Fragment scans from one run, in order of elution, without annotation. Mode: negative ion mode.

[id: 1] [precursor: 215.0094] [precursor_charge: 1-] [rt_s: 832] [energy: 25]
214.961	1
214.970	1
215.009	100
215.059	1
215.127	1
//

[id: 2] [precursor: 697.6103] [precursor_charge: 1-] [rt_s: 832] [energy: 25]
165.149	53
301.207	100
301.240	75
327.232	58
//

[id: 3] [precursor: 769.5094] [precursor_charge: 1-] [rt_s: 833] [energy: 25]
103.919	33
122.894	11
175.920	15
301.226	30
386.155	17
485.271	18
489.268	27
677.493	12
723.507	19
769.509	100
//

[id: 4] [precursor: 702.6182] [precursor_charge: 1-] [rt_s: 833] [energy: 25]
168.054	89
183.903	76
355.092	87
358.186	78
375.653	100
547.329	79
//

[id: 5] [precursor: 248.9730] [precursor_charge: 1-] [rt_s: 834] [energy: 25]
112.985	5
154.973	1
248.973	100
//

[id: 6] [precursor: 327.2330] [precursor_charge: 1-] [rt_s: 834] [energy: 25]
75.008	36
146.937	39
154.135	16
190.928	16
267.741	14
283.243	85
301.211	59
315.777	15
327.229	100
//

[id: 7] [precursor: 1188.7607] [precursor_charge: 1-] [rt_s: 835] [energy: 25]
78.958	21
152.995	100
279.233	43
281.249	12
301.235	27
415.223	15
433.238	17
434.242	11
435.250	16
517.852	11
//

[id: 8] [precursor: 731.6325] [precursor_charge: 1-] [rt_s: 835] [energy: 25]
96.008	100
121.831	54
144.912	52
231.277	72
249.242	48
259.207	44
657.632	41
676.155	50
//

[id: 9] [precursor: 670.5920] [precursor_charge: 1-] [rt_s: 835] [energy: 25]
95.963	52
160.174	50
301.208	100
427.200	64
512.100	57
670.599	67
//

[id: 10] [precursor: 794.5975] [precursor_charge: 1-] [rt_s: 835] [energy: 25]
99.925	3
100.932	8
115.920	100
116.928	2
158.975	80
779.602	3
794.606	2
//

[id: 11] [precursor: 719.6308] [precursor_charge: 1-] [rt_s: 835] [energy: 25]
83.024	27
84.008	100
122.890	11
218.792	10
301.203	25
301.239	23
634.615	44
//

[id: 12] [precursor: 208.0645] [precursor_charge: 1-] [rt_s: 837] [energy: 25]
144.922	1
164.108	3
168.201	1
208.064	100
//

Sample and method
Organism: Mus musculus
Acquired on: Thermo Q Exactive Plus Orbitrap
Preparation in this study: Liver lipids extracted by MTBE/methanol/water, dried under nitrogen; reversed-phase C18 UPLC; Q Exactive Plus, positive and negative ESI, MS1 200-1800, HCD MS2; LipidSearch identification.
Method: negative mode, reversed phase C18
Genotype: wild type
Material: liver
Treatment: 24 h fasting, no NAC
Sample: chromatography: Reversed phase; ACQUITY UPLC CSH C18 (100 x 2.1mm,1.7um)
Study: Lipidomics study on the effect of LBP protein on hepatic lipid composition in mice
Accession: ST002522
